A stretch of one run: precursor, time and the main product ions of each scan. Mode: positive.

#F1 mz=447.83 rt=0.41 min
[431.1366,32];
[430.2311,100];
[429.2568,73];
[425.9640,11];
[420.3243,19];
[411.9963,46];
[411.2286,31];
[405.3104,21];
[403.9139,18];
[403.1964,16];
[401.1966,55];
[394.3710,16];
[385.1842,29];
[364.6537,17];
[358.9115,32];
[337.2053,12];
[322.8813,63];
[319.2399,28];
[286.3542,22];
[262.9224,16];
[226.8065,10];
[182.0346,15]

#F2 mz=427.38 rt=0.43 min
[413.0934,50];
[409.9571,33];
[409.1411,18];
[408.3852,11];
[399.8147,17];
[396.7117,6];
[391.8704,11];
[391.3438,27];
[390.7890,23];
[386.7354,19];
[386.0642,15];
[381.8347,21];
[349.0854,11];
[329.3543,42];
[328.8480,14];
[325.0798,14];
[315.2656,8];
[299.1577,8];
[288.9260,16];
[287.2045,40];
[276.1245,6];
[269.1991,100]

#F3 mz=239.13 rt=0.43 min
[222.0006,15];
[221.0132,100];
[211.0527,21];
[203.0292,12];
[200.9765,5];
[197.8891,13];
[197.1317,14];
[194.1510,5];
[193.1231,16];
[182.0901,5];
[181.0522,10];
[180.0214,9];
[177.0645,5];
[174.1981,3];
[165.0868,8];
[163.0626,6];
[155.0105,6];
[151.0192,4];
[148.9910,5];
[137.1392,7];
[132.9436,8];
[125.0627,5]

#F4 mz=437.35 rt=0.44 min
[428.2735,24];
[420.0390,19];
[419.0606,57];
[401.7767,5];
[400.8795,10];
[394.8656,9];
[392.7684,12];
[391.9391,100];
[391.0760,6];
[376.0619,17];
[374.8310,14];
[359.0907,10];
[353.1374,9];
[334.1110,4];
[258.1002,12];
[253.2016,7]

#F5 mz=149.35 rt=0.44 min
[141.9122,3];
[137.8997,3];
[133.0948,4];
[131.9878,29];
[130.9716,100];
[123.0320,8];
[122.0414,30];
[120.9709,69];
[113.9886,5];
[108.9324,12];
[108.0168,26];
[107.0807,21];
[104.9149,5];
[104.0602,6];
[102.9863,10];
[95.1340,8];
[93.0170,24];
[86.9312,6];
[71.0690,9]

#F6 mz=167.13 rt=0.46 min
[149.9921,23];
[148.9691,62];
[140.0784,26];
[139.0611,18];
[131.0076,3];
[125.8378,58];
[124.9054,96];
[123.0075,7];
[120.9180,14];
[110.9673,100];
[107.1140,7];
[97.0722,4];
[83.8989,4]

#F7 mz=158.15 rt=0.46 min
[140.9889,25];
[139.9591,100];
[130.0489,16];
[125.8899,8];
[122.1047,4];
[115.9969,20];
[114.0268,15];
[113.0109,8];
[112.0790,20];
[106.9824,33];
[101.9618,98];
[101.0721,6];
[100.1133,7];
[99.0479,13];
[97.9665,14];
[96.9997,8];
[94.0150,4];
[88.0058,11];
[86.0342,5];
[74.0265,4];
[59.9705,6]

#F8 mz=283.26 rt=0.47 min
[265.9756,9];
[265.1542,100];
[256.1137,8];
[255.0933,9];
[252.1337,4];
[247.2729,24];
[242.9822,6];
[241.7749,12];
[241.0225,11];
[240.1286,7];
[237.0879,6];
[226.8383,6];
[224.9931,6];
[223.9453,4];
[223.1572,8];
[209.8798,6];
[209.1398,5];
[207.2653,4];
[185.1476,5];
[155.1594,4];
[149.0326,4];
[135.1502,12]

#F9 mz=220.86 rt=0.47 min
[203.9756,14];
[203.0081,100];
[201.9838,40];
[192.9743,24];
[192.0606,19];
[188.8153,5];
[179.9118,6];
[178.9677,31];
[178.0105,25];
[177.0754,14];
[176.0867,10];
[174.9978,21];
[174.2257,10];
[165.0679,16];
[164.0501,11];
[162.0099,7];
[161.1224,7];
[160.0971,8];
[150.0591,5];
[149.1109,6];
[136.9615,11];
[124.0382,6]

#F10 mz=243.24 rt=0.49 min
[225.9981,9];
[225.0408,100];
[215.9678,3];
[215.0748,25];
[210.8094,6];
[206.9669,6];
[201.8748,15];
[201.0613,9];
[200.0314,4];
[199.1334,9];
[198.1357,83];
[197.0692,17];
[193.0571,8];
[189.2014,9];
[185.1806,4];
[183.0643,10];
[181.1125,6];
[173.0320,4];
[161.0873,6];
[159.0473,5];
[156.9828,4];
[96.9328,4]

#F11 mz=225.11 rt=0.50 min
[208.2127,7];
[206.9971,100];
[206.0509,7];
[197.0728,27];
[193.0821,11];
[189.1698,19];
[183.9841,29];
[182.9550,19];
[182.1146,7];
[180.9639,10];
[179.0832,16];
[169.1071,8];
[165.9778,5];
[164.9610,28];
[151.1366,9];
[149.0666,13];
[139.0770,5];
[129.9677,5];
[127.9081,9];
[125.1110,4];
[122.9945,5];
[109.0327,6]

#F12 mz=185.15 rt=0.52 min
[168.0413,8];
[167.0001,100];
[157.1364,7];
[153.0647,4];
[148.9553,31];
[143.8663,19];
[142.9098,8];
[140.9359,13];
[139.0229,5];
[124.9798,4];
[121.0204,6];
[110.9309,4];
[108.9858,3];
[107.0644,4];
[96.9128,4];
[85.0031,5];
[70.9323,6];
[59.9989,3]

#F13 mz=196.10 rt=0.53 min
[179.0529,39];
[178.0089,100];
[177.1752,6];
[175.0301,5];
[168.1223,29];
[167.0041,6];
[163.8429,9];
[160.9949,27];
[154.9017,82];
[154.0070,50];
[151.8660,20];
[151.0268,12];
[150.0037,23];
[139.8721,9];
[138.9613,6];
[135.8936,17];
[126.0922,7];
[118.9509,7];
[106.9399,6];
[105.0166,8];
[97.9643,5];
[83.8817,6]

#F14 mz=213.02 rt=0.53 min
[196.1620,9];
[195.0765,100];
[194.0258,17];
[186.0642,5];
[185.0903,11];
[184.1291,4];
[180.9749,9];
[177.0804,31];
[172.0156,6];
[170.8904,11];
[170.0528,12];
[169.0780,9];
[168.0798,9];
[166.9498,29];
[154.1376,4];
[152.9473,8];
[135.0721,5];
[113.0286,4];
[110.9319,5];
[100.0292,4];
[94.9277,6];
[87.9820,6]

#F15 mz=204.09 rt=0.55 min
[186.9905,6];
[186.0357,100];
[176.0764,14];
[167.9242,30];
[162.9187,6];
[161.8945,16];
[158.0014,4];
[144.0171,8];
[137.9897,9];
[125.8992,46]

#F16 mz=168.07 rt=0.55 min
[150.9789,11];
[149.9143,55];
[139.9986,11];
[137.9971,11];
[127.0663,6];
[125.9524,100];
[123.9589,11];
[122.9462,3];
[122.0309,6];
[111.9075,10];
[97.9804,4]

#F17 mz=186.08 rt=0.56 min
[169.0803,6];
[168.0151,100];
[158.0645,9];
[154.1334,5];
[150.0627,5];
[144.8896,4];
[143.9215,23];
[141.8517,12];
[140.0068,7];
[138.0527,4];
[129.9792,4];
[126.9671,6];
[125.9177,28]

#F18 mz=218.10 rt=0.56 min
[200.9426,16];
[200.0602,59];
[190.0083,23];
[185.9572,59];
[182.0991,5];
[176.8180,46];
[176.0281,17];
[174.0625,11];
[173.0164,11];
[171.9397,7];
[167.9085,100];
[160.0647,3];
[158.0053,4];
[156.0498,8];
[149.0350,3];
[139.9556,8];
[138.0678,18];
[126.0452,20]

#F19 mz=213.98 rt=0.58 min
[196.9863,17];
[196.0536,74];
[195.1763,50];
[186.0359,27];
[183.0025,8];
[181.9694,11];
[177.9894,8];
[177.1606,13];
[174.1480,9];
[172.9941,100];
[171.9329,21];
[171.0827,9];
[168.0057,8];
[164.1505,7];
[157.9117,60];
[154.0338,10];
[139.9491,7];
[135.0962,8];
[128.1488,23];
[120.9609,11];
[99.0654,7];
[85.0072,8]

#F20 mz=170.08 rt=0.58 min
[152.9675,16];
[152.0416,100];
[143.0206,3];
[142.0043,15];
[137.9669,6];
[127.9669,93];
[125.9960,11];
[123.9302,18];
[114.0201,5];
[112.0798,8];
[111.0029,18];
[109.8738,27];
[108.9881,4];
[98.8651,3];
[98.0343,5]

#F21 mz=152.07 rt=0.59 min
[135.0623,26];
[133.8767,49];
[125.1006,14];
[123.9526,27];
[111.9915,5];
[110.9774,29];
[109.8683,100];
[108.8973,13];
[106.9335,4];
[97.0425,4];
[95.9886,9];
[95.0878,3]

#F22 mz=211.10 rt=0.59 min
[194.0452,13];
[193.0863,100];
[184.1160,11];
[183.1623,24];
[181.0958,3];
[179.0515,6];
[175.1898,10];
[169.8898,10];
[168.9811,29];
[167.9165,4];
[165.8216,9];
[164.9997,24];
[153.0913,6];
[152.1298,6];
[151.1579,10];
[141.0210,4];
[137.1004,7];
[134.9606,4];
[125.0286,4];
[123.0271,7];
[110.0633,5];
[109.1497,7]

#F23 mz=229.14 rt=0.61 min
[212.0137,7];
[211.0500,100];
[201.0876,9];
[197.1238,5];
[193.0531,9];
[188.0233,12];
[186.9494,10];
[183.0743,6];
[169.8445,4];
[169.1925,5];
[151.0273,3];
[146.9243,29];
[140.9984,6];
[128.9878,28]

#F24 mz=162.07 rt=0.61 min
[145.1165,7];
[143.9655,16];
[136.9237,4];
[134.0141,20];
[125.9371,4];
[121.0059,4];
[119.9607,100];
[118.8739,47];
[116.0537,4];
[100.0814,5]

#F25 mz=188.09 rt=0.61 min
[170.9765,38];
[170.0334,100];
[161.1051,6];
[159.9972,9];
[156.0523,5];
[151.9696,10];
[146.9918,10];
[146.0101,29];
[144.0453,7];
[141.9598,23];
[128.9762,5];
[128.0848,16];
[125.9457,38];
[110.9339,4];
[101.9283,3];
[83.8839,3];
[59.9475,4]

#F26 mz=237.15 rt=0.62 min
[220.0142,10];
[218.9901,100];
[209.0879,46];
[204.8609,4];
[201.1614,6];
[195.9694,15];
[195.0045,15];
[193.0945,14];
[192.1924,4];
[191.0255,15];
[178.1007,7];
[177.0578,22];
[175.9388,4];
[166.9345,3];
[153.0572,4];
[149.0335,7];
[147.1085,5];
[139.0252,5];
[137.1005,10];
[134.9589,4];
[120.9817,3]

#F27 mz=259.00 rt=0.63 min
[241.0484,81];
[240.0292,11];
[235.7823,6];
[234.8704,4];
[231.0061,14];
[230.0875,8];
[228.9573,14];
[227.0665,9];
[226.0219,10];
[217.8639,100];
[217.0113,26];
[216.1221,13];
[215.1125,11];
[214.1512,4];
[213.1316,12];
[212.0470,10];
[199.0820,17];
[186.1568,8];
[185.1032,7];
[175.0670,8];
[173.0334,7];
[171.1483,4]

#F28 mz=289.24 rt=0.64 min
[272.0705,15];
[271.1349,100];
[261.1303,32];
[257.0554,9];
[253.2548,6];
[247.9510,25];
[245.2483,12];
[244.2399,7];
[231.1432,11];
[229.0206,23];
[225.0634,8];
[221.0070,10];
[217.8313,6];
[215.0565,14];
[213.1702,4];
[211.1337,5];
[198.9776,13];
[197.1325,6];
[171.0349,4];
[161.9582,17];
[161.1337,5];
[158.8967,5]

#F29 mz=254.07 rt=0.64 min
[237.1550,31];
[236.0052,100];
[235.0372,21];
[226.1014,25];
[225.0456,13];
[224.0866,10];
[222.0214,14];
[212.8791,24];
[212.0531,47];
[211.1884,11];
[210.2523,9];
[208.9693,29];
[208.1305,15];
[197.9890,20];
[197.1583,15];
[180.0980,28];
[164.0760,9];
[162.0365,23];
[148.1567,50];
[130.0044,12];
[102.0557,12];
[87.8929,24]

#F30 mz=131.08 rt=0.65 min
[118.9104,3];
[113.9155,82];
[112.8823,100];
[111.0857,4];
[102.9108,5];
[100.9400,20];
[94.9282,4];
[89.9012,75];
[88.8990,9];
[88.0220,6];
[86.9728,24];
[85.9816,11];
[84.9341,60];
[82.9833,5];
[73.9700,5]

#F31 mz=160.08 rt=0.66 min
[142.9035,12];
[141.9540,100];
[131.9674,9];
[128.0052,15];
[124.0518,9];
[118.0361,7];
[115.8640,24];
[115.0755,4];
[113.9638,36];
[102.9770,4];
[99.9361,16];
[97.9539,13];
[87.9359,3];
[74.0270,4];
[59.9128,3];
[58.9642,6]

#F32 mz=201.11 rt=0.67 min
[186.1169,3];
[184.0621,7];
[183.0447,100];
[173.0901,12];
[169.1810,9];
[164.9762,10];
[159.8450,43];
[158.9308,21];
[158.0284,3];
[156.9408,3];
[156.1616,8];
[154.9362,8];
[141.1051,5];
[139.0685,4];
[128.9382,58];
[126.9347,3];
[114.1048,6];
[110.9188,12]

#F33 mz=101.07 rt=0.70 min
[84.0027,6];
[82.9431,58];
[73.9047,11];
[73.0132,12];
[59.8959,100];
[55.9733,3]

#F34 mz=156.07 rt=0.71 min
[146.9606,3];
[139.0257,21];
[137.9334,94];
[128.9969,4];
[127.9266,25];
[126.0668,3];
[115.0231,5];
[113.9811,100];
[112.0157,6];
[110.9703,6];
[109.9252,31];
[100.0213,7];
[99.0878,3];
[95.9006,12];
[59.9518,6]

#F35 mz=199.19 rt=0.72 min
[182.1271,6];
[181.0689,100];
[171.0766,6];
[169.1111,5];
[167.1735,7];
[163.0183,31];
[157.9131,22];
[156.9913,10];
[153.0753,8];
[138.9974,7];
[134.9967,3];
[125.0557,5];
[121.0365,7];
[115.0306,3];
[111.0826,6];
[99.9949,3];
[96.9795,7];
[84.8846,5];
[83.9940,4];
[83.0428,8];
[80.9899,5];
[69.0267,4]

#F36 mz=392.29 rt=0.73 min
[383.9010,6];
[375.0090,4];
[373.8439,18];
[357.1112,4];
[346.7670,6];
[346.1445,4];
[303.0879,6];
[300.2386,6];
[280.2728,5];
[279.7094,35];
[278.8137,15];
[266.1662,5];
[212.0511,6];
[167.9991,10];
[166.9479,16];
[149.8692,41];
[148.8659,100]

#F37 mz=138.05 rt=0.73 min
[121.1126,4];
[119.9029,45];
[110.9216,11];
[110.0276,24];
[96.8988,21];
[95.9106,100];
[94.9134,6];
[81.9602,5];
[68.9136,5]

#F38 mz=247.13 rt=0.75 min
[229.9740,12];
[229.0681,100];
[220.2307,3];
[218.9476,12];
[215.0549,6];
[211.0619,9];
[205.8905,8];
[204.9861,15];
[204.0827,7];
[202.0735,3];
[200.9220,30];
[191.1776,4];
[188.2427,7];
[187.0601,14];
[185.0502,7];
[171.1854,7];
[159.0024,7];
[157.0669,6];
[155.1568,3];
[134.9418,5];
[133.0215,4];
[124.0422,5]

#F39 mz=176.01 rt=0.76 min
[164.2045,7];
[159.0004,25];
[157.9817,100];
[149.0452,8];
[148.0332,48];
[147.1532,6];
[144.0531,5];
[140.1466,11];
[134.9931,17];
[134.1373,19];
[132.9756,4];
[132.1771,4];
[130.0355,29];
[119.9823,4];
[117.9695,25];
[115.0582,3];
[113.9235,7];
[106.0309,5];
[104.0619,5];
[101.8872,9];
[99.9236,4];
[88.9423,4]

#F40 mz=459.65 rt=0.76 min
[442.4269,100];
[441.3177,97];
[438.6864,33];
[422.8398,24];
[416.0939,21];
[415.3181,40];
[399.9769,17];
[379.0799,34];
[370.1131,11];
[364.1590,35];
[288.8643,5];
[287.1833,18];
[223.8740,13];
[193.0239,8]

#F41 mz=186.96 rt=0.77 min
[169.9738,13];
[168.9173,100];
[168.1319,25];
[163.8030,9];
[158.9799,21];
[158.0665,8];
[154.9357,7];
[154.1451,8];
[151.1258,8];
[145.8525,89];
[145.1010,16];
[144.0975,13];
[142.9907,47];
[141.0371,19];
[130.9453,5];
[129.0214,6];
[127.0745,16];
[125.8549,22];
[123.9996,5];
[114.9042,46];
[96.8565,20];
[87.9354,5]

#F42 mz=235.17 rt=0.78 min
[233.0652,3];
[218.0178,13];
[217.0431,100];
[206.9707,21];
[203.0113,3];
[199.0880,7];
[194.0568,11];
[192.9740,35];
[191.1364,10];
[190.1027,7];
[189.1919,21];
[179.0036,70];
[178.1300,5];
[176.9320,7];
[176.1157,9];
[175.0863,9];
[165.0530,4];
[163.0601,3];
[151.1405,4];
[134.9946,3];
[117.0550,5];
[101.0249,4]

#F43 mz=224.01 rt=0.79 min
[208.1222,11];
[207.0972,24];
[206.0570,100];
[205.0913,80];
[200.9005,9];
[196.0469,34];
[195.1065,24];
[182.8808,93];
[182.0789,11];
[180.9563,26];
[179.0617,12];
[178.0300,21];
[177.1138,27];
[166.9299,11];
[164.9323,54];
[164.0567,18];
[163.1074,24];
[151.0433,8];
[137.0726,9];
[130.1403,21];
[128.0771,22];
[120.9871,11]

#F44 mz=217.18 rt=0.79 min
[200.2242,8];
[199.0339,100];
[190.0320,11];
[188.9915,31];
[185.0569,4];
[181.1730,7];
[175.9529,20];
[174.9810,37];
[173.0202,38];
[172.0389,16];
[171.1369,12];
[161.0862,14];
[158.9610,7];
[156.9855,7];
[154.9167,27];
[146.9445,9];
[144.9637,10];
[133.0270,7];
[129.1596,4];
[127.0625,5];
[85.0844,6];
[72.9199,10]

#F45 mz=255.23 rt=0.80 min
[238.1620,3];
[237.0466,100];
[227.2290,8];
[222.9483,6];
[218.9540,24];
[213.9508,12];
[212.9743,14];
[209.0442,14];
[199.0964,4];
[197.1461,3];
[196.1162,6];
[191.1953,3];
[178.9596,3];
[153.0642,4];
[130.1438,9]

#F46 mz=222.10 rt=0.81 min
[207.1854,13];
[205.0679,17];
[204.0247,100];
[203.1172,5];
[194.9695,4];
[194.0826,7];
[181.0086,7];
[180.0769,17];
[179.1320,4];
[178.0108,10];
[176.1597,10];
[166.0617,9];
[162.1137,7];
[158.1178,4];
[148.0142,41];
[144.0330,4];
[130.0990,13];
[126.0138,4];
[116.1065,8];
[102.1345,5];
[98.0095,4];
[88.0228,9]

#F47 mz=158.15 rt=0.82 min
[141.0691,13];
[140.0218,55];
[131.0266,8];
[129.9237,8];
[126.0050,4];
[122.0954,3];
[115.9239,21];
[114.9861,7];
[113.9501,6];
[113.0187,5];
[112.0708,9];
[101.9357,100];
[100.0229,6];
[99.0104,7];
[98.0764,8];
[87.9617,15];
[57.0840,6]

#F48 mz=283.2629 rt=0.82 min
[267.9277,3];
[266.0988,6];
[265.1676,100];
[261.8134,3];
[255.1700,4];
[251.1405,4];
[247.2351,23];
[241.7462,10];
[239.2146,4];
[238.0737,6];
[237.1394,20];
[227.1359,6];
[226.2834,3];
[223.1752,8];
[219.1257,5];
[135.0567,17];
[109.0387,4]

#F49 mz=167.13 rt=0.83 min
[149.9694,18];
[149.0265,51];
[139.9582,30];
[138.9800,11];
[125.9136,79];
[124.9419,73];
[124.0850,6];
[122.9222,7];
[120.9724,8];
[110.9465,100];
[109.0397,4];
[106.9659,8];
[93.0476,3]

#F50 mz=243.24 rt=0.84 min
[228.1805,10];
[226.0752,7];
[225.0716,100];
[215.1019,17];
[213.0302,3];
[211.1289,11];
[207.0796,15];
[202.1042,13];
[199.1875,10];
[198.1257,63];
[197.0628,14];
[187.0757,9];
[185.0828,3];
[183.0539,16];
[179.0186,5];
[169.0763,4]

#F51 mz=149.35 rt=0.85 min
[142.1416,5];
[132.9863,9];
[131.9438,100];
[130.9953,71];
[123.0542,7];
[121.9854,16];
[120.8470,60];
[117.1460,7];
[116.0500,3];
[113.0046,22];
[108.8766,3];
[108.0061,38];
[106.9514,28];
[105.9134,18];
[105.0262,26];
[103.8588,21];
[102.9668,11];
[92.9843,22];
[87.0863,14];
[84.9531,4];
[80.8834,16]

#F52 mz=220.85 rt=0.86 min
[203.9920,8];
[202.9991,100];
[201.9702,39];
[193.0529,23];
[192.1951,18];
[189.1259,10];
[179.8749,7];
[179.0682,34];
[178.0427,26];
[177.1547,8];
[176.2102,11];
[175.1724,25];
[174.0618,10];
[164.9772,13];
[163.9529,12];
[163.0206,7];
[161.0865,6];
[151.1061,8];
[150.0795,6];
[137.0322,9];
[133.0794,5];
[122.9945,6]

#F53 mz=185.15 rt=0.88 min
[167.9980,19];
[167.0578,100];
[156.9051,6];
[153.0777,5];
[149.0910,34];
[143.8809,20];
[143.0728,8];
[142.1404,4];
[140.9360,12];
[139.0302,7];
[125.0557,6];
[122.9150,4];
[121.0543,5];
[115.0327,3];
[111.0242,5];
[109.0591,4];
[106.9395,7];
[96.9820,6];
[84.9857,3];
[71.0147,6]

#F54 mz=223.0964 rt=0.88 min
[208.1713,8];
[207.1783,12];
[206.0913,11];
[205.0898,100];
[195.0848,16];
[187.2228,4];
[181.8894,10];
[181.0321,19];
[179.2095,8];
[177.9772,6];
[176.9812,75];
[165.1264,8];
[164.0925,4];
[163.0346,23];
[152.1035,5];
[151.1306,8];
[148.9750,17];
[148.0405,7];
[145.0975,5];
[134.1011,5];
[125.0719,3];
[124.0055,4]

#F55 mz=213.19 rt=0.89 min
[196.1194,5];
[194.9924,100];
[185.1853,9];
[183.1728,4];
[177.0658,23];
[171.9645,7];
[171.1200,10];
[169.2210,4];
[167.0284,16];
[154.0699,4];
[153.1334,9];
[135.0816,4];
[120.9015,7];
[111.0028,3];
[99.0047,3];
[88.0814,7]

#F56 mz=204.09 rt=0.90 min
[186.9988,5];
[185.9274,100];
[176.0701,12];
[172.1416,4];
[168.0687,34];
[162.9581,4];
[162.0658,8];
[159.0454,4];
[158.0021,5];
[147.9420,4];
[144.0333,13];
[138.0246,16];
[125.9833,64]

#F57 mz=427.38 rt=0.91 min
[410.2352,6];
[408.9191,37];
[400.3186,12];
[391.1162,24];
[383.2066,16];
[381.0699,10];
[368.4219,10];
[361.6621,7];
[340.0135,23];
[332.7913,6];
[321.0759,7];
[287.0402,100];
[269.0823,92];
[232.2818,5];
[206.9568,4];
[128.9781,44]

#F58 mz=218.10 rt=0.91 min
[200.9937,36];
[199.9456,65];
[190.0502,15];
[186.0775,75];
[181.8554,3];
[176.8466,51];
[176.1815,17];
[174.9722,7];
[174.1867,6];
[173.1297,3];
[171.9806,10];
[167.9093,100];
[158.9575,4];
[158.1566,8];
[157.1823,4];
[152.0630,3];
[148.0433,3];
[145.1105,4];
[139.0795,4];
[138.0517,7];
[125.9900,15];
[95.0459,4]

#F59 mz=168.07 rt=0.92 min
[150.9545,22];
[149.9946,57];
[140.9989,5];
[139.9558,17];
[137.9585,14];
[127.0626,6];
[125.9766,100];
[125.1069,7];
[123.9066,12];
[122.0628,5];
[112.0959,7];
[111.0009,5];
[108.9549,6];
[107.9858,4];
[98.0438,4]

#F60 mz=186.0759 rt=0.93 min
[169.0077,8];
[168.0740,100];
[158.1071,9];
[154.0195,3];
[145.0700,5];
[144.0092,31];
[142.0382,11];
[141.0053,4];
[140.1533,13];
[138.0740,9];
[126.9311,6];
[125.9341,27];
[115.8624,3];
[88.0083,3]

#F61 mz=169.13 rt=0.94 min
[153.8878,4];
[151.9539,21];
[150.9584,100];
[142.0616,12];
[141.0315,16];
[137.0797,4];
[133.0494,13];
[128.0233,11];
[126.9269,29];
[126.1376,9];
[124.9498,10];
[124.1293,5];
[122.9719,20];
[112.8611,10];
[110.9374,44];
[110.0712,6];
[108.9837,22];
[99.0573,3];
[95.0956,8];
[84.9854,7];
[80.9318,3]

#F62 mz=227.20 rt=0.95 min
[210.1538,9];
[208.9857,100];
[198.9790,5];
[195.0067,6];
[191.0299,22];
[185.9708,9];
[185.1007,6];
[183.0674,5];
[180.9805,13];
[169.0748,7];
[168.0175,8];
[166.8902,5];
[154.9440,11];
[149.1034,4];
[121.0851,5]

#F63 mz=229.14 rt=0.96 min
[211.9612,5];
[210.9971,100];
[201.1049,6];
[193.0192,14];
[188.0048,4];
[187.0414,7];
[184.8988,5];
[183.0647,4];
[169.9406,4];
[146.9115,38];
[140.9850,4];
[128.9752,17]

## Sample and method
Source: Spheciospongia vesparium
MS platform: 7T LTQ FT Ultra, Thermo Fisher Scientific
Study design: Dissolved organic matter in reef seawater was profiled to test how sponge metabolism changes its composition. Seawater entering (inhalant) and exiting (exhalent) two Caribbean sponge species was compared with off reef seawater.
Run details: method: reverse phase LC, positive ESI, FT-ICR; setting: near-shore hard bottom reef; treatment: inhalant reef water; material: seawater dissolved organic matter extract
Dataset: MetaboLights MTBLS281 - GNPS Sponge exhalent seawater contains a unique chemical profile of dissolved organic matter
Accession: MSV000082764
